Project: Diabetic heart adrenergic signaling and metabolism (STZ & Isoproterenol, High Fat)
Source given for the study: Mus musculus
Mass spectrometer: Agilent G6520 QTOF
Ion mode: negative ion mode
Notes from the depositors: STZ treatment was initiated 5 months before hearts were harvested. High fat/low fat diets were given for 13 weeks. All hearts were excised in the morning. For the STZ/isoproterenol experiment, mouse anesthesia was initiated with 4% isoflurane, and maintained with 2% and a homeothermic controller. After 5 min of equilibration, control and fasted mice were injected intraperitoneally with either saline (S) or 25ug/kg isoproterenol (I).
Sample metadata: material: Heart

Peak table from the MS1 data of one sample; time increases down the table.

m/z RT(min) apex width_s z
130.993 7.48 7.9e2 64 -
281.249 7.48 7.4e2 36 -
176.898 7.50 1.2e3 30 -
336.899 7.50 9.3e2 28 -
249.035 7.50 8.2e2 6 -
196.903 7.50 7.0e2 5 -
233.042 7.51 1.2e3 28 -
392.291 7.51 1.1e3 32 -
176.983 7.51 7.7e2 57 -
120.040 7.51 7.5e2 16 -
171.138 7.51 6.9e2 17 -
329.287 7.51 5.8e2 20 -
794.950 7.51 5.8e2 95 -
325.028 7.53 9.9e2 19 -
380.975 7.53 7.2e2 21 -
1019.959 7.53 6.4e2 80 -
265.028 7.53 6.4e2 13 -
407.158 7.53 5.8e2 7 -
272.880 7.56 1.3e3 10 -
284.268 7.56 7.4e2 29 -
199.805 7.56 7.0e2 16 -
828.992 7.56 6.4e2 34 -
177.041 7.58 9.6e2 53 -
256.236 7.60 9.1e2 135 -
286.913 7.61 1.0e3 13 -
430.977 7.61 6.2e2 61 -
422.231 7.63 9.1e2 28 -
193.055 7.63 7.2e2 49 -
263.009 7.65 6.1e2 27 -
136.934 7.66 1.2e3 56 -
817.579 7.66 1.0e3 79 -
196.904 7.66 1.0e3 45 -
444.134 7.66 5.9e2 54 -
241.220 7.66 5.7e2 11 -
406.157 7.68 8.5e2 9 -
173.958 7.68 7.2e2 68 -
281.248 7.70 8.0e2 74 -
235.000 7.71 7.3e2 31 -
713.628 7.71 7.0e2 44 1
230.986 7.71 6.9e2 26 -
171.104 7.71 6.1e2 10 -
116.074 7.73 7.1e2 39 -
188.941 7.73 6.6e2 21 -
210.933 7.73 6.5e2 11 -
146.028 7.75 1.2e3 66 -
275.108 7.76 1.2e3 67 -
710.945 7.76 6.0e2 36 -
102.977 7.78 8.5e2 19 -
345.093 7.78 6.1e2 9 -
289.060 7.80 1.3e3 9 -
330.974 7.80 6.4e2 26 -
157.123 7.81 7.8e2 32 -
138.941 7.81 6.3e2 42 -
877.944 7.81 5.9e2 8 -
120.038 7.83 6.9e2 23 -
210.931 7.85 9.8e2 24 -
176.899 7.85 9.5e2 5 -
674.483 7.85 6.9e2 38 -
176.980 7.85 6.3e2 9 -
195.907 7.86 1.1e3 66 -
274.054 7.88 8.2e2 24 -
603.961 7.88 6.0e2 82 -
199.806 7.89 6.4e2 30 -
407.156 7.89 6.0e2 28 -
711.940 7.91 1.2e3 235 -
257.925 7.91 6.6e2 48 -
174.060 7.93 7.8e2 24 -
174.956 7.93 5.6e2 11 -
265.029 7.94 7.2e2 58 -
263.008 7.94 6.2e2 6 -
209.069 7.94 5.9e2 31 -
202.054 7.94 5.7e2 14 -
635.209 7.96 1.1e3 50 -
637.210 7.96 7.5e2 69 -
316.880 7.98 7.8e2 27 -
264.158 7.98 7.1e2 10 -
367.240 7.98 6.5e2 6 -
249.038 7.99 8.8e2 40 -
111.000 7.99 6.3e2 34 -
278.153 8.01 1.1e3 7 -
723.499 8.01 6.8e2 33 -
225.151 8.01 5.6e2 9 -
1018.969 8.01 5.6e2 54 -
102.975 8.03 6.9e2 8 -
330.980 8.03 5.9e2 10 -
245.103 8.04 6.7e2 13 -
599.236 8.06 8.4e2 90 -
422.227 8.08 8.1e2 28 -
465.128 8.09 7.4e2 13 -
174.057 8.09 7.1e2 8 -
208.071 8.11 1.2e3 79 -
136.935 8.11 1.1e3 81 -
389.308 8.11 7.2e2 67 -
280.984 8.13 6.1e2 13 -
259.921 8.13 5.7e2 17 -
284.266 8.14 7.8e2 23 -
284.270 8.16 6.3e2 17 -
102.978 8.18 7.1e2 9 -
208.934 8.19 1.2e3 9 -
286.911 8.19 9.4e2 69 -
674.484 8.19 8.3e2 20 -
234.998 8.19 7.2e2 10 -
171.138 8.19 6.2e2 28 -
174.955 8.19 5.8e2 10 -
392.292 8.21 8.2e2 46 -
230.986 8.21 7.6e2 66 -
430.972 8.21 6.5e2 38 -
828.991 8.21 5.7e2 32 -
332.272 8.23 6.1e2 27 -
233.926 8.23 5.9e2 53 -
195.905 8.24 8.6e2 6 -
330.918 8.24 7.5e2 22 -
291.091 8.24 6.0e2 5 -
257.922 8.24 5.9e2 15 -
198.954 8.28 7.6e2 8 -
380.973 8.28 6.2e2 10 -
389.306 8.28 6.1e2 10 -
336.898 8.29 5.7e2 31 -
613.901 8.33 7.6e2 104 -
272.187 8.33 6.9e2 11 -
327.031 8.33 6.1e2 22 -
1010.005 8.34 1.0e3 188 -
647.460 8.34 6.0e2 21 -
265.146 8.38 7.2e2 11 -
465.145 8.38 6.0e2 6 -
116.072 8.39 6.2e2 10 -
263.005 8.39 5.9e2 23 -
193.054 8.41 7.5e2 26 -
380.977 8.41 6.0e2 21 -
288.906 8.43 5.6e2 26 -
617.441 8.44 9.8e2 18 -
870.622 8.44 7.0e2 57 1
156.951 8.44 6.0e2 10 -
177.041 8.46 1.0e3 76 -
265.147 8.48 6.5e2 14 -
330.973 8.48 5.8e2 10 -
228.164 8.49 9.6e2 11 -
173.958 8.52 7.2e2 39 -
828.988 8.52 6.9e2 80 -
615.450 8.52 6.8e2 30 -
196.906 8.52 6.0e2 17 -
198.957 8.56 7.8e2 20 -
723.495 8.56 7.6e2 51 -
176.898 8.57 1.1e3 25 -
249.037 8.57 1.1e3 21 -
465.136 8.57 7.9e2 17 -
256.236 8.57 6.6e2 32 -
132.869 8.57 5.6e2 29 -
280.983 8.59 6.3e2 18 -
422.230 8.61 7.6e2 23 -
161.842 8.62 5.8e2 8 -
188.940 8.66 1.1e3 28 -
327.029 8.66 7.2e2 6 -
120.037 8.67 8.8e2 13 -
138.942 8.67 6.7e2 23 -
316.879 8.67 6.5e2 15 -
674.484 8.69 7.3e2 35 -
274.055 8.71 9.9e2 27 -
258.851 8.71 8.2e2 6 -
392.291 8.71 7.5e2 42 -
263.009 8.71 6.2e2 10 -
817.582 8.72 6.6e2 24 -
938.994 8.74 7.7e2 30 -
691.970 8.74 5.6e2 9 -
637.209 8.76 1.1e3 42 -
157.122 8.76 8.1e2 41 -
198.959 8.76 7.4e2 12 -
280.987 8.76 5.7e2 7 -
234.998 8.77 6.6e2 17 -
246.900 8.81 9.1e2 13 -
345.091 8.81 9.1e2 29 -
938.984 8.81 7.8e2 9 -
406.165 8.81 7.0e2 7 -
599.231 8.81 6.7e2 21 -
238.888 8.81 6.6e2 19 -
227.202 8.82 7.7e2 49 -
389.306 8.82 6.0e2 31 -
233.042 8.84 1.2e3 12 -
444.135 8.84 8.3e2 27 -
210.932 8.86 6.9e2 28 -
174.060 8.86 6.6e2 13 -
285.097 8.87 1.2e3 9 -
406.157 8.87 8.2e2 21 -
938.999 8.87 7.8e2 11 -
380.975 8.87 7.0e2 11 -
193.053 8.89 6.6e2 9 -
573.497 8.91 1.2e3 80 -
519.113 8.92 6.0e2 52 -
180.928 8.94 8.4e2 20 -
265.029 8.94 6.0e2 23 -
572.501 8.96 1.3e3 69 -
637.208 8.96 9.2e2 28 -
176.897 8.96 8.6e2 21 -
138.941 8.96 8.2e2 18 -
238.885 8.96 7.1e2 13 -
711.941 8.97 1.0e3 129 -
684.606 8.99 8.9e2 131 -
116.072 8.99 7.9e2 18 -
235.002 8.99 6.3e2 6 -
249.039 9.01 1.1e3 19 -
289.064 9.04 1.0e3 13 -
200.889 9.04 6.6e2 30 -
281.248 9.06 7.1e2 22 -
214.144 9.07 1.1e3 13 -
234.997 9.07 6.5e2 5 -
275.106 9.09 9.2e2 55 -
198.896 9.09 8.8e2 8 -
157.123 9.09 6.4e2 19 -
134.972 9.09 6.0e2 29 -
111.001 9.11 8.1e2 15 -
180.993 9.11 6.3e2 7 -
599.230 9.11 6.0e2 30 -
180.929 9.12 9.2e2 10 -
938.994 9.12 7.8e2 27 -
256.237 9.12 6.0e2 13 -
193.054 9.14 7.1e2 17 -
210.932 9.14 5.8e2 16 -
233.042 9.19 1.2e3 33 -
256.239 9.19 6.5e2 16 -
200.888 9.20 8.0e2 12 -
196.901 9.20 7.6e2 14 -
102.976 9.20 7.4e2 64 -
162.960 9.20 6.0e2 24 -
230.918 9.24 6.3e2 46 -
162.837 9.25 6.1e2 16 -
136.932 9.27 1.1e3 13 -
238.884 9.27 1.0e3 29 -
240.882 9.27 7.7e2 34 -
519.110 9.30 5.6e2 18 -
230.989 9.32 7.6e2 7 -
228.931 9.32 5.6e2 8 -
444.134 9.34 8.1e2 30 -
238.887 9.34 7.5e2 9 -
280.986 9.34 6.5e2 9 -
271.101 9.35 9.6e2 88 -
430.974 9.37 5.9e2 23 -
265.028 9.39 6.2e2 30 -
281.251 9.39 6.0e2 8 -
406.159 9.40 9.1e2 53 -
196.905 9.42 6.9e2 34 -
284.270 9.45 6.6e2 10 -
603.962 9.45 6.2e2 79 -
285.102 9.47 1.1e3 8 -
380.978 9.47 6.8e2 57 -
98.953 9.49 7.2e2 83 -
256.236 9.49 7.0e2 41 -
330.978 9.49 6.3e2 48 -
208.072 9.50 9.3e2 43 -
280.985 9.50 5.7e2 10 -
177.039 9.52 8.2e2 23 -
249.035 9.55 9.8e2 27 -
240.883 9.55 7.5e2 26 -
102.977 9.57 6.9e2 26 -
816.582 9.59 7.3e2 10 -
176.899 9.60 1.0e3 9 -
164.979 9.60 6.1e2 27 -
120.039 9.62 1.1e3 10 -
136.934 9.62 9.9e2 21 -
444.131 9.62 8.7e2 44 -
276.051 9.62 7.1e2 18 -
227.201 9.62 5.7e2 7 -
286.902 9.64 1.1e3 15 -
174.059 9.64 8.6e2 31 -
465.136 9.64 6.5e2 7 -
196.901 9.64 6.2e2 17 -
200.890 9.65 1.1e3 42 -
288.903 9.65 5.7e2 9 -
204.914 9.67 6.8e2 33 -
180.927 9.69 1.2e3 47 -
228.934 9.69 7.7e2 24 -
180.997 9.69 6.7e2 46 -
304.858 9.70 7.9e2 54 -
939.004 9.70 7.4e2 9 -
289.064 9.72 8.3e2 9 -
280.983 9.72 5.9e2 12 -
636.212 9.74 9.5e2 214 -
134.972 9.74 6.9e2 47 -
285.101 9.75 1.0e3 16 -
327.025 9.75 7.0e2 13 -
132.869 9.77 5.9e2 32 -
637.205 9.80 1.2e3 24 -
152.939 9.80 8.3e2 65 -
1019.960 9.80 6.1e2 88 -
199.805 9.82 8.7e2 25 -
816.575 9.82 7.6e2 67 1
284.269 9.82 7.3e2 32 -
227.201 9.82 7.1e2 25 -
362.819 9.82 5.6e2 10 -
285.100 9.83 1.0e3 23 -
192.067 9.87 6.7e2 24 -
487.274 9.87 5.9e2 8 -
198.958 9.88 1.1e3 87 -
157.123 9.88 6.4e2 28 -
519.111 9.93 7.1e2 46 -
177.039 9.93 7.0e2 5 -
111.002 9.93 5.8e2 10 -
136.935 9.95 1.3e3 55 -
599.230 9.95 5.9e2 45 -
981.297 9.95 5.6e2 6 -
152.884 9.97 1.0e3 21 -
176.897 9.97 8.6e2 18 -
288.910 9.98 1.3e3 11 -
150.887 10.00 9.2e2 19 -
268.802 10.00 7.7e2 14 -
233.924 10.00 7.4e2 18 -
261.056 10.00 6.9e2 10 -
331.102 10.00 5.9e2 16 -
312.909 10.02 8.6e2 10 -
195.907 10.02 8.0e2 22 -
276.052 10.02 6.5e2 12 -
336.900 10.02 5.9e2 7 -
135.895 10.03 1.0e3 18 -
256.851 10.03 9.5e2 4 -
281.249 10.03 7.5e2 63 -
132.909 10.03 6.5e2 12 -
327.030 10.05 1.0e3 59 -
116.074 10.05 6.0e2 23 -
258.849 10.07 1.1e3 93 -
233.043 10.07 8.9e2 5 -
275.105 10.07 7.5e2 20 -
200.892 10.10 9.7e2 9 -
263.007 10.10 7.2e2 17 -
421.232 10.12 8.5e2 7 1
234.997 10.12 6.7e2 8 -
304.859 10.12 6.4e2 27 -
828.983 10.12 5.9e2 14 -
120.037 10.13 9.2e2 7 -
938.991 10.15 8.7e2 33 -
487.277 10.15 6.7e2 15 -
130.993 10.15 6.2e2 25 -
196.904 10.17 7.1e2 41 -
204.915 10.17 6.2e2 23 -
173.958 10.17 5.9e2 43 -
280.983 10.20 6.3e2 21 -
230.920 10.20 5.8e2 15 -
248.975 10.22 9.3e2 8 -
285.098 10.23 8.1e2 18 -
227.204 10.23 5.9e2 17 -
331.268 10.25 9.2e2 44 -
192.071 10.25 6.0e2 5 -
238.887 10.27 9.6e2 37 -
177.041 10.27 7.4e2 23 -
228.932 10.27 6.5e2 45 -
208.071 10.28 9.1e2 25 -
200.890 10.30 1.0e3 36 -
233.042 10.30 9.8e2 6 -
180.928 10.32 1.2e3 29 -
173.958 10.32 6.9e2 28 -
164.979 10.33 6.3e2 43 -
339.035 10.33 5.7e2 52 -
192.068 10.35 8.6e2 7 -
235.001 10.35 7.2e2 71 -
461.275 10.35 6.0e2 17 -
288.904 10.35 5.8e2 20 -
233.046 10.38 9.2e2 10 -
102.976 10.38 6.5e2 105 -
240.885 10.38 6.3e2 47 -
180.995 10.38 5.9e2 15 -
98.953 10.42 7.9e2 57 -
444.134 10.43 7.1e2 12 -
134.973 10.43 6.4e2 22 -
182.924 10.43 6.3e2 24 -
285.103 10.43 6.3e2 6 -
304.855 10.43 6.0e2 12 -
276.056 10.45 6.1e2 5 -
433.293 10.46 6.4e2 15 -
519.108 10.46 6.2e2 17 -
347.089 10.46 5.7e2 7 -
637.209 10.48 1.0e3 135 -
289.066 10.48 7.6e2 17 -
288.908 10.51 6.5e2 12 -
256.236 10.51 5.6e2 23 -
238.885 10.53 7.7e2 31 -
447.272 10.53 5.6e2 10 -
828.992 10.55 7.4e2 58 -
174.956 10.55 6.4e2 31 -
599.228 10.55 6.0e2 30 -
192.071 10.56 6.1e2 5 -
275.108 10.58 9.0e2 5 -
285.099 10.58 8.2e2 6 -
258.921 10.60 1.1e3 18 -
233.043 10.61 1.0e3 22 -
421.226 10.61 8.7e2 42 -
304.859 10.61 5.9e2 12 -
116.072 10.63 7.7e2 9 -
1019.960 10.63 6.5e2 101 -
489.276 10.63 6.4e2 29 -
240.881 10.63 6.0e2 13 -
329.094 10.63 6.0e2 11 -
177.039 10.63 5.9e2 10 -
263.010 10.66 8.0e2 6 -
258.850 10.68 6.8e2 8 -
204.913 10.70 8.1e2 54 -
289.063 10.70 8.0e2 21 -
134.973 10.70 6.6e2 16 -
275.105 10.71 8.8e2 32 -
470.252 10.71 7.1e2 32 -
339.031 10.71 5.8e2 14 -
138.941 10.73 9.7e2 48 -
248.046 10.73 6.2e2 36 -
